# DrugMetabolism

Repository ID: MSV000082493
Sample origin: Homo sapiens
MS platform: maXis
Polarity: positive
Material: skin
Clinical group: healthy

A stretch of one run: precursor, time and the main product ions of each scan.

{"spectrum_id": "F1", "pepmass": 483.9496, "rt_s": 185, "ms2": {"482.268": 23, "482.207": 23, "481.925": 37, "481.256": 35, "281.148": 13, "277.140": 15, "254.140": 17, "233.077": 15, "232.126": 16, "221.131": 19, "188.101": 18, "177.109": 34, "166.088": 23, "155.097": 15, "146.092": 16, "144.075": 32, "133.084": 79, "124.077": 44, "102.062": 28, "89.055": 100, "87.040": 17, "80.049": 12}}

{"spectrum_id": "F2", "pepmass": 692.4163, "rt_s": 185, "ms2": {"690.419": 33, "689.307": 29, "542.326": 31, "485.217": 81, "383.202": 28, "365.201": 41, "351.180": 36, "349.198": 28, "349.161": 50, "341.227": 30, "335.180": 40, "328.217": 27, "293.151": 35, "242.139": 27, "233.079": 30, "221.138": 37, "205.103": 33, "197.135": 34, "177.112": 77, "155.095": 55, "146.090": 42, "133.082": 100}}

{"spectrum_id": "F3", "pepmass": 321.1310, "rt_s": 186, "ms2": {"321.131": 100, "319.178": 5, "319.149": 3, "305.174": 3, "276.128": 2, "265.095": 2, "257.152": 2, "253.089": 2, "247.091": 2, "242.089": 2, "238.105": 1, "236.135": 2, "232.125": 1, "231.116": 2, "229.075": 2, "213.123": 2, "206.081": 2, "175.079": 2, "155.107": 2, "142.053": 3, "139.065": 1, "95.078": 2}}

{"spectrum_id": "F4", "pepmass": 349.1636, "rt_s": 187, "ms2": {"349.164": 100, "347.174": 8, "347.137": 4, "333.172": 3, "332.160": 3, "323.888": 3, "315.071": 3, "296.095": 3, "293.169": 4, "287.106": 3, "286.075": 3, "285.068": 4, "263.116": 4, "217.167": 3, "211.122": 4, "196.995": 3, "191.064": 3, "181.156": 3, "181.054": 3, "157.101": 3, "150.065": 4, "139.092": 3}}

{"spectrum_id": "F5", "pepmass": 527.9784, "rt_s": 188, "ms2": {"526.294": 26, "525.277": 39, "525.249": 22, "319.150": 25, "317.160": 13, "289.109": 23, "281.119": 15, "259.090": 12, "219.120": 15, "210.113": 25, "190.118": 20, "188.103": 56, "183.096": 15, "177.110": 43, "166.086": 28, "155.099": 18, "144.075": 40, "143.104": 17, "133.082": 100, "89.054": 52, "87.041": 20, "80.046": 18}}

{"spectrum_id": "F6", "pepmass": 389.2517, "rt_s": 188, "ms2": {"389.251": 100, "387.150": 2, "373.175": 1, "369.174": 1, "369.126": 1, "351.250": 2, "339.084": 1, "337.107": 3, "313.092": 1, "306.079": 1, "305.078": 2, "295.090": 1, "277.087": 1, "269.154": 1, "251.122": 1, "233.030": 1, "211.104": 1, "192.127": 1, "179.067": 1, "172.075": 1, "171.113": 1, "168.076": 1}}

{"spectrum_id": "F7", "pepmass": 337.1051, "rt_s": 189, "ms2": {"337.106": 100, "335.184": 20, "318.133": 1, "299.018": 1, "295.036": 1, "290.149": 1, "285.196": 1, "285.146": 1, "271.170": 1, "265.136": 1, "259.105": 1, "252.155": 1, "247.090": 1, "244.152": 2, "223.094": 1, "209.088": 1, "205.067": 1, "203.103": 2, "153.093": 1, "151.064": 1, "149.049": 1, "143.118": 1}}

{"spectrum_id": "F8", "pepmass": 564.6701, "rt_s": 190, "ms2": {"365.132": 14, "351.174": 11, "340.175": 12, "339.106": 14, "338.107": 19, "337.200": 36, "337.105": 100, "250.135": 11, "249.145": 35, "249.110": 16, "243.144": 17, "221.139": 30, "199.123": 28, "188.103": 12, "177.109": 22, "155.091": 11, "146.091": 26, "144.076": 14, "133.082": 84, "124.078": 32, "102.064": 19, "89.055": 66}}

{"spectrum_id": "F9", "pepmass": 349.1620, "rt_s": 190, "ms2": {"349.163": 100, "347.184": 3, "347.112": 3, "330.270": 1, "305.175": 2, "297.189": 1, "293.134": 1, "291.154": 1, "286.188": 1, "273.158": 1, "225.115": 1, "221.111": 1, "207.097": 2, "191.144": 1, "191.096": 1, "169.100": 1, "152.040": 1, "143.092": 1, "143.077": 1, "141.086": 1, "135.114": 1, "119.087": 1}}

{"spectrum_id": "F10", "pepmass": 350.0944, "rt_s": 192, "ms2": {"350.090": 20, "348.113": 20, "344.060": 17, "343.051": 48, "334.176": 20, "327.080": 100, "305.168": 18, "237.103": 29, "233.165": 20, "219.153": 20, "211.133": 82, "193.119": 26, "191.147": 18, "180.106": 17, "179.098": 22, "175.089": 31, "153.089": 22, "127.110": 25, "123.035": 23, "109.061": 25, "86.056": 17, "85.037": 18}}

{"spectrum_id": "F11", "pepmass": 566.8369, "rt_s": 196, "ms2": {"565.303": 40, "565.220": 14, "565.173": 11, "564.362": 16, "564.327": 20, "563.352": 25, "563.274": 10, "546.237": 9, "338.103": 24, "337.106": 100, "335.183": 36, "317.127": 10, "255.090": 9, "251.167": 10, "234.146": 11, "177.112": 20, "155.100": 10, "146.089": 10, "133.083": 30, "126.062": 9, "102.065": 15, "89.055": 27}}

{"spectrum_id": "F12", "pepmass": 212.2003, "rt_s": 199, "ms2": {"212.201": 34, "194.165": 2, "193.154": 8, "175.146": 12, "155.143": 3, "155.103": 6, "153.126": 4, "150.060": 8, "149.057": 100, "141.087": 5, "136.116": 2, "135.115": 31, "133.099": 10, "127.106": 1, "120.080": 1, "119.083": 4, "107.076": 1, "105.029": 22, "99.074": 2, "99.039": 7, "97.061": 2, "81.064": 2}}

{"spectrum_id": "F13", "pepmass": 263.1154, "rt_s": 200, "ms2": {"263.116": 24, "261.110": 100, "261.031": 1, "252.105": 1, "252.019": 1, "251.091": 1, "242.081": 1, "210.065": 1, "201.080": 1, "167.064": 1, "133.098": 1, "105.026": 2, "95.043": 1}}

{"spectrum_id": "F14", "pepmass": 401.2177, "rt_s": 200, "ms2": {"401.220": 67, "399.245": 14, "366.246": 16, "294.116": 11, "291.194": 12, "282.133": 11, "258.101": 14, "253.128": 10, "233.099": 12, "219.134": 11, "219.054": 11, "189.073": 23, "163.076": 12, "161.130": 13, "160.988": 11, "151.079": 12, "150.063": 20, "149.057": 100, "145.042": 11, "119.056": 11, "107.082": 11, "89.058": 18}}

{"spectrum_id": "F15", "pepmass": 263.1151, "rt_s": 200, "ms2": {"263.116": 24, "261.109": 100, "261.049": 3, "253.013": 2, "247.135": 2, "247.081": 1, "245.157": 1, "240.117": 2, "230.078": 1, "201.106": 1, "139.034": 4, "109.060": 1}}

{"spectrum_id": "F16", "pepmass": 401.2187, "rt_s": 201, "ms2": {"401.215": 100, "399.313": 9, "399.208": 9, "399.143": 10, "387.237": 9, "369.226": 13, "358.181": 8, "296.099": 11, "282.085": 11, "245.143": 46, "227.119": 18, "217.141": 28, "213.113": 32, "195.145": 11, "193.093": 11, "189.111": 24, "175.094": 12, "171.102": 14, "157.082": 21, "139.071": 13, "125.093": 23, "111.078": 8}}

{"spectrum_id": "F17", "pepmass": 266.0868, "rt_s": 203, "ms2": {"266.086": 22, "253.015": 100, "249.146": 12, "235.006": 14, "212.982": 23, "211.985": 9, "210.989": 11, "209.093": 9, "207.034": 17, "200.983": 26, "196.951": 16, "193.050": 9, "186.999": 9, "182.974": 29, "163.074": 81, "161.093": 18, "145.102": 11, "139.109": 19, "127.114": 10, "121.060": 9, "106.032": 15, "105.029": 84}}

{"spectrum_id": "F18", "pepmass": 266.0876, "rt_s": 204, "ms2": {"266.085": 18, "263.080": 14, "253.015": 83, "242.035": 10, "239.123": 15, "235.005": 21, "200.980": 10, "188.990": 10, "182.972": 15, "181.122": 16, "179.107": 13, "163.076": 53, "159.083": 11, "155.106": 30, "148.075": 10, "139.108": 12, "131.082": 10, "127.107": 16, "123.087": 10, "105.029": 100, "93.064": 10, "89.934": 14}}

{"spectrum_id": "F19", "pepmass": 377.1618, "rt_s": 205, "ms2": {"313.097": 2, "295.085": 5, "277.074": 1, "260.096": 1, "259.104": 5, "258.101": 100, "215.020": 2, "209.064": 1, "206.088": 4, "197.082": 6, "197.012": 2, "191.058": 1, "178.999": 2, "160.989": 2}}

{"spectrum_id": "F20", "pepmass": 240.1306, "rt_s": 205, "ms2": {"164.076": 8, "163.073": 100, "123.040": 2, "117.087": 11, "106.033": 1, "105.029": 22, "99.076": 1}}

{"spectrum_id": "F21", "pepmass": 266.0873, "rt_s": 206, "ms2": {"253.016": 100, "241.014": 6, "240.179": 6, "231.139": 8, "213.984": 9, "212.981": 20, "209.028": 11, "207.030": 9, "207.006": 5, "200.986": 7, "196.954": 7, "195.935": 5, "194.950": 5, "191.078": 5, "184.054": 6, "182.970": 19, "178.074": 5, "164.077": 5, "163.074": 42, "149.051": 6, "105.032": 37, "95.083": 8}}

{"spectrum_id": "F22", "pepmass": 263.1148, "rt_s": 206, "ms2": {"263.114": 25, "261.109": 100, "253.017": 4, "139.074": 2}}

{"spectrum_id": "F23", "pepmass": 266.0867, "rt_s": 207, "ms2": {"254.052": 20, "254.016": 29, "253.018": 100, "251.996": 14, "235.001": 23, "212.980": 25, "210.993": 15, "209.111": 12, "209.020": 17, "205.042": 11, "200.984": 19, "198.991": 13, "196.955": 17, "182.973": 18, "165.971": 11, "164.974": 12, "163.073": 18, "127.108": 13, "105.029": 80, "91.050": 11, "81.028": 18, "77.052": 11}}

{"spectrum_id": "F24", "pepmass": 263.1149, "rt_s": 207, "ms2": {"263.116": 27, "261.110": 100}}

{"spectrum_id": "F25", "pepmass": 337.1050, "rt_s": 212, "ms2": {"337.106": 100, "335.218": 24, "335.184": 5, "335.142": 1, "335.089": 1, "321.188": 1, "319.198": 1, "301.187": 1, "273.121": 1, "253.019": 1, "245.123": 1, "243.082": 1, "227.062": 1, "225.133": 1, "221.121": 1, "219.096": 1, "203.175": 1, "187.112": 1, "159.116": 1, "135.078": 1, "125.097": 1, "89.062": 1}}

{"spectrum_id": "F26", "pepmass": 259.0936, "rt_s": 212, "ms2": {"259.094": 100, "259.035": 1}}

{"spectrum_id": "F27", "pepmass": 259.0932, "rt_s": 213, "ms2": {"259.093": 100, "241.157": 1}}

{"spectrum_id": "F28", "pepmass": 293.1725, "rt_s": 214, "ms2": {"293.171": 100, "291.196": 11, "291.155": 11, "287.123": 14, "282.686": 14, "277.238": 11, "275.203": 36, "269.112": 14, "257.197": 11, "235.128": 58, "193.114": 14, "191.144": 12, "183.097": 30, "177.085": 30, "165.092": 13, "151.106": 34, "135.113": 14, "124.042": 14, "123.038": 97, "105.027": 13, "99.077": 10, "93.066": 19}}

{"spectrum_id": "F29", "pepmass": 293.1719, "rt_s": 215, "ms2": {"293.173": 100, "287.118": 6, "277.214": 6, "275.194": 6, "275.166": 8, "236.133": 8, "235.129": 33, "217.161": 4, "207.062": 3, "199.113": 4, "183.095": 21, "177.089": 19, "165.122": 7, "165.085": 5, "151.069": 5, "149.057": 7, "147.108": 6, "141.084": 5, "123.038": 48, "111.078": 11, "93.065": 7, "81.064": 6}}

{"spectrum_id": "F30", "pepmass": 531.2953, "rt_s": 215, "ms2": {"529.291": 6, "474.370": 4, "455.180": 4, "416.222": 7, "317.154": 5, "313.099": 5, "301.109": 4, "295.163": 5, "294.173": 6, "293.172": 43, "293.136": 6, "291.166": 4, "269.137": 4, "262.115": 22, "261.109": 100, "259.070": 4, "245.133": 5, "223.097": 5, "193.167": 4, "149.135": 4, "147.078": 5, "124.080": 4}}

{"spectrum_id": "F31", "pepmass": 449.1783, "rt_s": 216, "ms2": {"449.180": 100, "447.266": 5, "447.248": 5, "447.167": 1, "434.240": 1, "429.246": 4, "411.272": 1, "334.087": 1, "333.096": 2, "309.171": 1, "297.135": 1, "279.116": 1, "259.153": 2, "241.140": 2, "239.131": 3, "227.124": 1, "205.087": 2, "183.092": 2, "163.072": 3, "149.054": 3, "133.061": 5, "123.078": 1}}

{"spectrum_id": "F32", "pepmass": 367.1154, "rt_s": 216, "ms2": {"367.117": 100, "365.232": 15, "365.193": 17, "365.137": 69, "349.184": 10, "331.223": 10, "325.113": 7, "320.132": 7, "311.126": 14, "289.178": 8, "237.055": 36, "219.139": 11, "219.115": 10, "198.998": 24, "180.988": 60, "173.091": 8, "162.979": 23, "161.129": 7, "155.145": 12, "152.992": 24, "134.984": 13, "132.053": 7}}

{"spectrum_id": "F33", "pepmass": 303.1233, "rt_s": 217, "ms2": {"303.124": 18, "299.672": 5, "275.175": 4, "267.194": 7, "267.135": 6, "227.038": 4, "216.136": 4, "193.157": 5, "166.995": 9, "157.106": 4, "149.991": 11, "148.986": 100, "148.055": 4, "133.094": 4, "129.088": 4, "129.050": 4, "127.108": 5, "125.092": 9, "123.061": 5, "110.100": 6, "105.029": 4, "90.061": 5}}

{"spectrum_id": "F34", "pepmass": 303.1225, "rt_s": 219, "ms2": {"303.123": 13, "285.166": 12, "283.110": 7, "272.048": 8, "271.015": 8, "265.179": 10, "243.185": 8, "240.117": 7, "237.177": 12, "225.139": 8, "220.097": 12, "209.132": 11, "183.144": 17, "175.070": 9, "166.996": 9, "155.067": 7, "151.110": 10, "148.985": 100, "133.101": 8, "127.108": 15, "119.084": 9, "107.089": 8}}

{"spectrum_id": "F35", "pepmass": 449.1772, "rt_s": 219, "ms2": {"449.178": 75, "447.269": 4, "447.234": 4, "429.215": 2, "341.102": 6, "327.141": 2, "295.096": 2, "281.103": 3, "238.077": 1, "237.073": 5, "194.087": 3, "194.052": 2, "193.114": 2, "193.085": 24, "163.073": 4, "150.058": 8, "150.025": 5, "149.057": 100, "149.020": 41, "133.098": 2, "105.028": 6, "89.055": 17}}

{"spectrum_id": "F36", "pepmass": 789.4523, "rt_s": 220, "ms2": {"365.279": 4, "345.299": 2, "344.299": 20, "343.296": 100, "242.237": 1, "241.235": 14, "240.232": 81}}

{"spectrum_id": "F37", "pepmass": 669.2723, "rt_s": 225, "ms2": {"669.274": 100, "667.359": 2, "667.270": 1, "610.253": 8, "609.253": 20, "550.234": 3, "549.234": 8, "490.218": 3, "489.213": 3, "429.186": 4, "365.185": 1, "353.099": 3, "347.184": 1, "337.104": 3, "310.148": 1, "309.152": 2, "288.165": 1, "287.165": 3, "228.146": 1, "227.138": 4, "209.132": 1, "185.132": 1}}

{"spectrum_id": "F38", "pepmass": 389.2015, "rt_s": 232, "ms2": {"363.059": 8, "345.053": 3, "333.104": 3, "329.148": 9, "321.124": 6, "306.999": 8, "303.113": 5, "267.133": 6, "266.127": 100, "265.058": 6, "247.098": 4, "239.094": 5, "238.096": 47, "219.067": 11, "210.063": 27, "201.042": 4, "191.037": 10, "182.031": 13, "168.038": 4, "163.006": 19, "153.999": 16, "140.005": 3}}

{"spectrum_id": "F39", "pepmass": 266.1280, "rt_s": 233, "ms2": {"259.150": 63, "250.220": 69, "247.198": 58, "247.041": 69, "244.140": 52, "229.040": 56, "228.106": 67, "219.056": 67, "211.067": 58, "209.122": 48, "209.054": 54, "205.126": 56, "191.048": 67, "191.027": 48, "189.143": 73, "182.030": 94, "173.098": 83, "163.111": 65, "163.061": 52, "163.013": 96, "153.088": 100, "121.099": 69}}

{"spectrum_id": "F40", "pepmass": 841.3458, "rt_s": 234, "ms2": {"841.348": 100, "839.483": 2, "839.404": 2, "839.332": 2, "837.431": 3, "798.744": 2, "792.032": 2, "791.125": 2, "783.332": 3, "782.330": 6, "781.328": 22, "722.315": 4, "721.296": 7, "661.284": 3, "647.173": 2, "601.267": 5, "541.259": 2, "347.128": 2, "339.175": 2, "286.144": 2, "279.176": 2, "225.116": 2}}

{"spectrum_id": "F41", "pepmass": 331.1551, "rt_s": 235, "ms2": {"331.157": 23, "329.230": 15, "311.224": 7, "295.220": 4, "294.212": 4, "293.204": 9, "277.217": 6, "265.224": 3, "253.209": 3, "217.191": 4, "189.118": 4, "177.143": 3, "169.087": 3, "167.141": 3, "166.996": 17, "150.981": 4, "149.056": 4, "148.985": 100, "148.960": 7, "138.127": 3, "125.092": 7, "97.096": 3}}

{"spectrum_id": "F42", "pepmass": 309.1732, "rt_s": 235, "ms2": {"307.186": 21, "307.084": 13, "293.216": 16, "292.196": 13, "291.198": 11, "275.200": 24, "191.148": 13, "189.128": 20, "184.177": 28, "183.172": 100, "173.151": 24, "165.162": 11, "163.110": 12, "163.072": 11, "155.108": 11, "151.107": 10, "149.093": 12, "127.108": 16, "115.109": 14, "113.130": 14, "85.095": 13, "83.079": 13}}

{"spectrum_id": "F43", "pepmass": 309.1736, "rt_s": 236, "ms2": {"309.172": 6, "307.185": 6, "307.094": 20, "291.197": 11, "289.180": 8, "275.166": 6, "207.141": 9, "193.121": 6, "184.177": 27, "183.173": 100, "181.120": 12, "167.103": 6, "165.091": 8, "155.104": 7, "149.084": 6, "113.128": 8, "109.100": 7, "99.104": 7, "97.096": 6, "95.081": 15, "85.096": 17, "83.080": 9}}

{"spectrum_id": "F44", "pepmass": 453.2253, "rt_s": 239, "ms2": {"437.288": 10, "411.232": 9, "394.208": 12, "393.207": 86, "337.143": 21, "333.183": 21, "295.131": 21, "281.068": 13, "277.117": 15, "275.153": 11, "274.160": 9, "273.160": 31, "267.156": 14, "239.070": 16, "217.100": 68, "179.043": 10, "163.074": 64, "162.036": 11, "161.035": 100, "159.063": 10, "125.095": 9, "89.057": 10}}

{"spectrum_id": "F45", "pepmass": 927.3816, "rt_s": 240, "ms2": {"927.381": 100, "925.452": 2, "869.383": 2, "868.364": 4, "867.361": 15, "808.348": 2, "807.343": 5, "748.321": 1, "747.305": 2, "688.306": 2, "687.291": 3, "627.279": 2, "622.027": 2, "621.286": 1, "587.338": 1, "567.254": 2, "507.222": 1, "491.182": 1, "425.229": 1, "365.211": 2, "331.156": 1, "305.192": 2}}

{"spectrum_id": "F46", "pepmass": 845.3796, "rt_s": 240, "ms2": {"843.348": 24, "842.347": 80, "841.343": 100, "786.354": 13, "785.351": 21, "782.329": 20, "781.322": 23, "725.337": 14, "721.302": 8, "665.309": 9, "545.276": 11, "541.241": 6, "486.254": 11, "485.255": 17, "481.228": 6, "426.238": 12, "425.232": 22, "366.210": 10, "365.210": 33, "306.193": 8, "305.190": 29, "95.045": 8}}

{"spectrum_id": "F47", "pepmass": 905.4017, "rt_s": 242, "ms2": {"846.383": 11, "845.367": 14, "786.369": 22, "785.353": 45, "726.349": 13, "725.341": 55, "665.319": 17, "606.300": 11, "605.296": 13, "546.283": 15, "545.273": 51, "485.253": 69, "443.239": 11, "426.239": 12, "425.232": 100, "366.219": 14, "365.211": 60, "305.189": 33, "287.175": 12, "268.263": 18, "247.148": 19, "195.117": 12}}

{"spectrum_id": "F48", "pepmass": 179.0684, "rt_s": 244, "ms2": {"179.070": 100, "121.025": 58, "119.083": 9, "105.026": 7}}

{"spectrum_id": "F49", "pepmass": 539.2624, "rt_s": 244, "ms2": {"519.324": 11, "505.361": 12, "480.243": 15, "479.247": 54, "437.234": 13, "419.223": 16, "381.172": 9, "364.164": 8, "363.155": 13, "327.194": 12, "307.093": 11, "300.180": 13, "299.176": 77, "261.166": 8, "244.120": 8, "243.115": 55, "188.058": 16, "187.050": 100, "153.086": 8, "133.086": 10, "125.093": 11, "109.061": 10}}

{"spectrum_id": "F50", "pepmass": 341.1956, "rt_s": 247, "ms2": {"341.192": 100, "339.286": 2, "339.249": 8, "339.211": 2, "325.198": 3, "303.228": 2, "285.129": 3, "284.137": 2, "240.230": 3, "223.141": 2, "189.103": 2, "183.135": 2, "182.039": 2, "163.072": 24, "155.142": 2, "155.101": 2, "152.992": 3, "149.091": 2, "125.090": 2, "106.034": 2, "105.028": 5, "81.065": 2}}

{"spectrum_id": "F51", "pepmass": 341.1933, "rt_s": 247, "ms2": {"341.193": 100, "339.241": 8, "339.179": 5, "325.195": 8, "303.240": 4, "273.229": 4, "269.135": 5, "227.127": 10, "173.118": 6, "164.077": 4, "163.073": 57, "161.034": 4, "155.105": 10, "152.996": 6, "151.114": 9, "150.062": 3, "149.055": 4, "145.059": 5, "136.050": 4, "134.981": 5, "125.091": 4, "105.033": 7}}

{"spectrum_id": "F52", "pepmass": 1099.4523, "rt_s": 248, "ms2": {"1099.455": 100, "1097.449": 1, "1090.038": 1, "1042.469": 1, "1041.450": 2, "1041.368": 1, "1040.435": 10, "1039.431": 10, "980.400": 2, "979.417": 3, "919.398": 3, "860.378": 2, "859.386": 2, "800.353": 1, "739.322": 3, "679.307": 2, "620.280": 1, "619.304": 1, "537.283": 2, "495.275": 1, "477.251": 1, "435.260": 1}}

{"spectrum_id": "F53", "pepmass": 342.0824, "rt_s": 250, "ms2": {"342.084": 18, "340.116": 11, "287.029": 3, "285.024": 12, "284.031": 12, "283.026": 92, "281.029": 13, "267.016": 7, "266.017": 3, "265.015": 14, "240.229": 4, "240.004": 3, "239.000": 12, "236.999": 5, "230.994": 3, "212.982": 8, "182.973": 5, "163.073": 25, "150.059": 10, "149.057": 100, "106.032": 15, "105.029": 99}}

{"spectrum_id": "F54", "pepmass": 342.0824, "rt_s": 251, "ms2": {"342.082": 11, "340.110": 5, "285.027": 15, "284.030": 12, "283.026": 82, "282.030": 3, "281.032": 5, "267.012": 6, "265.014": 15, "257.008": 4, "239.001": 19, "212.984": 7, "200.984": 3, "196.951": 3, "195.006": 3, "182.973": 6, "164.077": 2, "163.073": 22, "150.060": 14, "149.057": 99, "106.033": 5, "105.029": 100}}

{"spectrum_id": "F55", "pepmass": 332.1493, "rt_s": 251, "ms2": {"215.021": 2, "197.010": 3, "150.060": 10, "149.057": 100, "105.030": 4}}

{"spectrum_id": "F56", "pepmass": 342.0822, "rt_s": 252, "ms2": {"342.085": 12, "340.112": 9, "323.266": 3, "287.017": 3, "285.024": 6, "284.028": 7, "283.026": 71, "282.033": 4, "281.027": 12, "267.019": 4, "265.013": 13, "240.231": 8, "238.998": 21, "230.995": 3, "220.995": 4, "212.983": 7, "182.970": 4, "163.072": 13, "150.059": 11, "149.058": 100, "106.034": 6, "105.029": 84}}

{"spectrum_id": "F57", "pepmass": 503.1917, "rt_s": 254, "ms2": {"501.285": 4, "338.134": 1, "337.129": 10, "294.109": 2, "293.101": 8, "261.109": 1, "233.074": 2, "194.087": 2, "193.084": 20, "163.071": 2, "150.059": 11, "149.057": 100, "105.029": 4}}

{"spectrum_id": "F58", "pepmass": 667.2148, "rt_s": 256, "ms2": {"665.405": 2, "373.226": 2, "354.103": 3, "353.100": 12, "351.213": 1, "340.255": 1, "339.250": 4, "339.115": 3, "338.107": 22, "337.235": 2, "337.105": 100, "335.219": 2, "333.207": 1, "233.078": 5, "146.091": 1, "89.057": 1}}

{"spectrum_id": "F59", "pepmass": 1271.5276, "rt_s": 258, "ms2": {"1271.527": 100, "1269.522": 1, "1268.574": 1, "1268.490": 1, "1238.687": 1, "1213.498": 2, "1212.505": 3, "1211.505": 8, "1153.500": 1, "1152.490": 3, "1151.474": 3, "1092.473": 2, "1091.478": 3, "1032.477": 1, "1031.456": 1, "1009.420": 1, "971.444": 1, "911.422": 1, "791.360": 1, "651.293": 1, "191.101": 1}}

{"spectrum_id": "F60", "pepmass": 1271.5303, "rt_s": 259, "ms2": {"1271.530": 100, "1269.509": 1, "1268.753": 1, "1267.547": 1, "1216.558": 1, "1215.543": 1, "1214.522": 1, "1213.513": 2, "1212.512": 3, "1211.507": 9, "1153.485": 1, "1152.516": 2, "1151.475": 5, "1091.476": 3, "1032.448": 1, "1031.435": 2, "915.437": 1, "795.392": 1, "735.367": 1, "675.351": 1, "649.336": 1, "193.099": 1}}
